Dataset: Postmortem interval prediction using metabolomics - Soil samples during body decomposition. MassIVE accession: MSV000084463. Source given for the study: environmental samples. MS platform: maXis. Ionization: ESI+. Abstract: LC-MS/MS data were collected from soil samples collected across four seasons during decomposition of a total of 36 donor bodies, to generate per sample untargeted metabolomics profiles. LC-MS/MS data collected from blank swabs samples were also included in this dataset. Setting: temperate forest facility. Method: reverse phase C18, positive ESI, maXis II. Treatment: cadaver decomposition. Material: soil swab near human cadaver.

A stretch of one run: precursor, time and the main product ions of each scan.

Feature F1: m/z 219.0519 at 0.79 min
90.0590 (689), 105.0357 (647), 127.0661 (802), 154.9908 (520), 173.0346 (689), 185.0763 (563), 188.0783 (605), 191.0717 (999), 196.9962 (774), 216.0151 (619)

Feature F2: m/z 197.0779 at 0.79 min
105.0323 (91), 127.0747 (178), 137.0616 (93), 151.0827 (120), 153.9533 (114), 155.0691 (89), 172.9697 (132), 179.1733 (77), 197.0744 (999)

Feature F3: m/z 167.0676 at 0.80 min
125.9855 (49), 144.0061 (21), 152.9857 (42), 162.0114 (47), 167.0680 (999)

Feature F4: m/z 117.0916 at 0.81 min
97.0626 (67), 99.0771 (456), 117.0898 (999)

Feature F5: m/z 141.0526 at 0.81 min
90.9509 (256), 97.0717 (407), 124.0234 (256), 125.0616 (317), 141.0535 (999)

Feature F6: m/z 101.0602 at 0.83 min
100.0767 (174), 101.0319 (24), 101.0590 (999), 101.1377 (49)

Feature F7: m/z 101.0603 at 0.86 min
101.0331 (319), 101.0602 (999), 101.5371 (63)

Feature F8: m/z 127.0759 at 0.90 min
84.9611 (120), 85.0655 (155), 99.0794 (470), 100.8826 (87), 109.0081 (137), 109.0670 (213), 127.0735 (999)

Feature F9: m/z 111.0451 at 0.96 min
111.0454 (999), 111.0788 (290), 111.1472 (46), 111.3973 (69)

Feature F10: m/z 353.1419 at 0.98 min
183.1030 (137), 191.0601 (271), 209.0754 (291), 219.0491 (557), 237.0305 (235), 237.0636 (999), 238.0665 (157), 307.1483 (555), 351.0678 (137), 353.1400 (185)

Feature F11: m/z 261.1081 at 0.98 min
102.0903 (897), 149.0388 (999), 180.0609 (711), 195.0498 (610), 200.0916 (745), 219.0637 (508), 245.0475 (474), 245.1453 (745)

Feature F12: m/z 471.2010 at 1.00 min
175.0285 (59), 219.0420 (40), 233.1611 (46), 261.0626 (40), 321.1471 (52), 337.1020 (999), 338.0636 (114), 338.1123 (138), 353.0695 (55), 389.2287 (60)

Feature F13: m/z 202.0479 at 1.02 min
102.0949 (162), 155.1139 (152), 166.9886 (159), 179.0544 (146), 185.0797 (377), 202.0469 (999)

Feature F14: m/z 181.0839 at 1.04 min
103.0696 (899), 113.9644 (774), 123.0292 (887), 155.1457 (312), 156.1396 (674), 159.9715 (999), 173.1187 (587)

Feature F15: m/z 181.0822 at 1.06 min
96.9712 (46), 97.0563 (73), 123.0152 (63), 141.0805 (77), 150.0947 (98), 159.9386 (53), 159.9665 (142), 164.9621 (62), 165.0737 (62), 181.0822 (999)

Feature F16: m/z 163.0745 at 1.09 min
99.0786 (126), 102.0929 (999), 105.0070 (297), 105.0335 (702), 106.0340 (369), 131.9793 (324), 135.0830 (117), 145.0679 (306)

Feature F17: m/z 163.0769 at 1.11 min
105.0377 (999), 136.9993 (234), 139.9711 (151)

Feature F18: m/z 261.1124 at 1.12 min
163.1029 (999), 193.0039 (472), 205.0221 (981), 206.0383 (254), 243.0100 (672), 253.0373 (472), 259.0604 (618)

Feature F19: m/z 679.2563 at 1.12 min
163.0565 (24), 243.0907 (27), 337.1017 (440), 338.1085 (115), 339.1082 (26), 365.0804 (151), 365.1354 (999), 366.1367 (297), 368.1408 (31), 368.9032 (26)

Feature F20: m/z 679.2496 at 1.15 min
216.9563 (24), 277.1108 (20), 337.1078 (471), 338.1118 (108), 340.1155 (20), 365.0186 (24), 365.1376 (999), 365.2277 (32), 366.1322 (164)

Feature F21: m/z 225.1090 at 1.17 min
129.0902 (204), 151.0769 (170), 179.0617 (222), 197.0749 (155), 198.1305 (174), 206.0610 (181), 209.0827 (55), 225.1101 (999)

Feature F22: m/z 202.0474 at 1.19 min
107.0514 (114), 157.0486 (129), 178.0320 (207), 183.9871 (47), 185.0853 (173), 191.0274 (124), 202.0460 (999)

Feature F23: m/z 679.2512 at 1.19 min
124.0562 (35), 149.0597 (34), 335.1847 (27), 337.1053 (461), 338.1104 (81), 339.0981 (71), 365.1358 (999), 366.1349 (224), 367.1498 (29), 537.2377 (35)

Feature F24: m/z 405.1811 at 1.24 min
163.0801 (106), 217.0739 (279), 227.0613 (256), 235.0879 (259), 245.0681 (999), 246.0621 (210), 257.0887 (110), 263.0749 (608), 359.1714 (434), 360.1630 (136)

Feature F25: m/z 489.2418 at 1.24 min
169.0154 (90), 175.0302 (124), 187.0308 (83), 203.0274 (87), 205.0377 (165), 217.0542 (181), 329.1249 (999), 330.1296 (382), 331.1399 (240), 352.1671 (84)

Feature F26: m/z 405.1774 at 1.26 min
149.0537 (99), 199.0651 (224), 217.0701 (420), 235.0882 (153), 245.0658 (895), 246.0720 (118), 263.0775 (999), 287.1200 (124), 359.1687 (459), 405.1804 (227)

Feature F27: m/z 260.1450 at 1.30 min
97.0939 (49), 125.0999 (74), 143.1094 (172), 162.0819 (209), 171.0867 (404), 180.0905 (999), 181.0520 (50), 199.0669 (151), 217.0720 (345), 235.0926 (145)

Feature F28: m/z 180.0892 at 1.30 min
82.9976 (461), 118.9763 (368), 123.0474 (361), 125.0937 (737), 135.1282 (425), 144.0749 (439), 144.1151 (617), 168.0909 (432), 171.0855 (999), 180.0908 (907)

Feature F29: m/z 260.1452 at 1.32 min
125.0968 (58), 143.1061 (238), 162.0797 (68), 171.0858 (330), 180.0903 (999), 181.0469 (40), 181.0893 (38), 199.0630 (77), 217.0743 (181), 235.0788 (43)

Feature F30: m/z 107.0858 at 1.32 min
91.0524 (105), 105.0717 (125), 107.0854 (999)

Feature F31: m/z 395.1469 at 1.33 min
199.0607 (224), 217.0789 (348), 232.9807 (274), 233.0751 (999), 234.0795 (214), 235.0311 (191), 253.0406 (191), 253.1594 (140), 327.1692 (161), 359.1725 (540)

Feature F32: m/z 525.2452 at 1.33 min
181.0538 (52), 244.0961 (48), 250.9756 (48), 337.1024 (127), 338.1068 (41), 365.0911 (242), 365.1389 (999), 366.1130 (171), 366.1391 (210), 367.1419 (63)

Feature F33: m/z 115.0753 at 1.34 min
97.0648 (115), 115.0757 (999)

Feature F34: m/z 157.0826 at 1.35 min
111.0769 (211), 125.0463 (133), 133.3460 (35), 157.0810 (999)

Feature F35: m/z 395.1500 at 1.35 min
183.0950 (315), 217.0776 (827), 233.0486 (398), 233.0793 (999), 235.0396 (418), 255.0585 (240), 271.0725 (352), 359.1702 (744), 360.1769 (275), 395.1497 (567)

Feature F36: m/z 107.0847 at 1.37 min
105.0670 (188), 107.0841 (999)

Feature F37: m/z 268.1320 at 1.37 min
125.0901 (351), 134.9731 (220), 143.0853 (199), 143.1056 (999), 185.1060 (229), 199.0425 (237), 214.9379 (237), 215.0336 (931), 217.0343 (195), 233.0378 (385)

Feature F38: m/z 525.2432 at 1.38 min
213.0589 (51), 223.0473 (37), 295.1027 (61), 337.0994 (65), 347.1139 (72), 365.1342 (999), 366.1417 (191), 367.1374 (101), 387.0574 (38), 428.9387 (37)

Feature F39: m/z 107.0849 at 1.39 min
91.0432 (913), 91.0576 (999), 105.0601 (895)

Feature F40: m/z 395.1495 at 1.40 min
217.0743 (276), 233.0794 (999), 234.0781 (141), 235.0216 (154), 235.0890 (142), 235.1158 (98), 253.0390 (228), 352.0983 (139), 359.1038 (126), 359.1702 (355)

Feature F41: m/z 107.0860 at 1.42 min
107.0850 (999)

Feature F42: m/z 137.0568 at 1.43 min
136.0449 (206), 136.1187 (54), 137.0568 (999), 137.1118 (194)

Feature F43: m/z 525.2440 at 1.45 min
204.0448 (53), 213.0884 (38), 337.0161 (38), 337.1031 (131), 345.1478 (69), 363.0581 (38), 365.0766 (115), 365.1323 (999), 366.1365 (134), 367.1319 (81)

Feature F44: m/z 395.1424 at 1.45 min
183.0973 (128), 199.0659 (147), 204.8368 (115), 217.0757 (234), 233.0747 (999), 234.0769 (227), 253.0321 (117), 254.0530 (145), 266.1952 (110), 359.1731 (322)

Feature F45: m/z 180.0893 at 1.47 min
123.0124 (999), 162.0622 (432), 177.0223 (407)

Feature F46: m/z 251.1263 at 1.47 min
116.0809 (84), 136.0788 (100), 137.0561 (999), 155.0688 (169), 171.0832 (105), 183.0904 (133), 193.1201 (102), 196.0606 (135), 202.0934 (135), 205.0811 (104)

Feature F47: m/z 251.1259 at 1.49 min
137.0010 (65), 137.0544 (999), 137.0779 (100), 137.1378 (141), 138.0600 (75), 171.0813 (44), 179.0760 (63), 183.1243 (78), 233.0830 (71), 251.1238 (131)

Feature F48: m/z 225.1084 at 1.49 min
111.1123 (40), 161.1001 (224), 171.0282 (106), 185.0075 (40), 225.1059 (999)

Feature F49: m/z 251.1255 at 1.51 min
83.0858 (135), 137.0313 (235), 137.0581 (999), 138.9854 (66), 155.0674 (130), 164.0766 (151), 195.0695 (184), 205.1939 (87), 233.2391 (107), 251.1289 (169)

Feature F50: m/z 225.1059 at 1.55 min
165.0588 (183), 189.1647 (84), 225.1071 (999)

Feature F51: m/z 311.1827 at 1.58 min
157.0869 (98), 171.1176 (141), 181.0790 (318), 183.0989 (999), 199.1020 (141), 204.0093 (98), 211.0985 (173), 253.0313 (98), 287.0264 (127), 309.1700 (120)

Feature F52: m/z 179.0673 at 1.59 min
121.0310 (92), 125.0570 (126), 143.0955 (92), 170.0683 (237), 170.9600 (27), 171.0825 (145), 179.0697 (999)

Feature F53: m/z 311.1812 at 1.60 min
151.0380 (136), 151.0796 (209), 152.0725 (130), 169.0649 (162), 181.0846 (286), 183.0702 (132), 183.0989 (999), 184.0989 (102), 188.0152 (106), 275.1812 (110)

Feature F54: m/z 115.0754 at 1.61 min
97.0023 (62), 97.0620 (68), 115.0745 (999)

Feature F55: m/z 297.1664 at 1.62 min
141.0959 (169), 179.0654 (226), 181.0625 (199), 181.0852 (901), 182.0641 (268), 183.1001 (999), 184.1033 (282), 186.0137 (211), 195.1834 (174), 239.2341 (204)

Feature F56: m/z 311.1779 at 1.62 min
136.1139 (140), 151.0545 (104), 151.0784 (174), 166.0772 (138), 179.0714 (106), 181.0620 (127), 181.0881 (420), 183.0983 (999), 217.0365 (96), 269.1908 (153)

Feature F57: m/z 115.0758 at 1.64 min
95.0496 (57), 97.0666 (103), 115.0755 (999)

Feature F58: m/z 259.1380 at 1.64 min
143.1088 (653), 162.0223 (624), 170.0773 (547), 179.0922 (836), 180.0835 (941), 199.0139 (557), 213.0616 (672), 217.0651 (999), 241.0261 (778), 257.2361 (711)

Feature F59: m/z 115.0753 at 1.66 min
97.0628 (125), 115.0765 (999)

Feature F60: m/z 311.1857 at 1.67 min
105.0279 (119), 151.0708 (244), 181.0268 (112), 181.0888 (195), 183.0979 (999), 184.0683 (101), 184.0966 (96), 201.1047 (140), 242.9943 (141), 309.1391 (110)
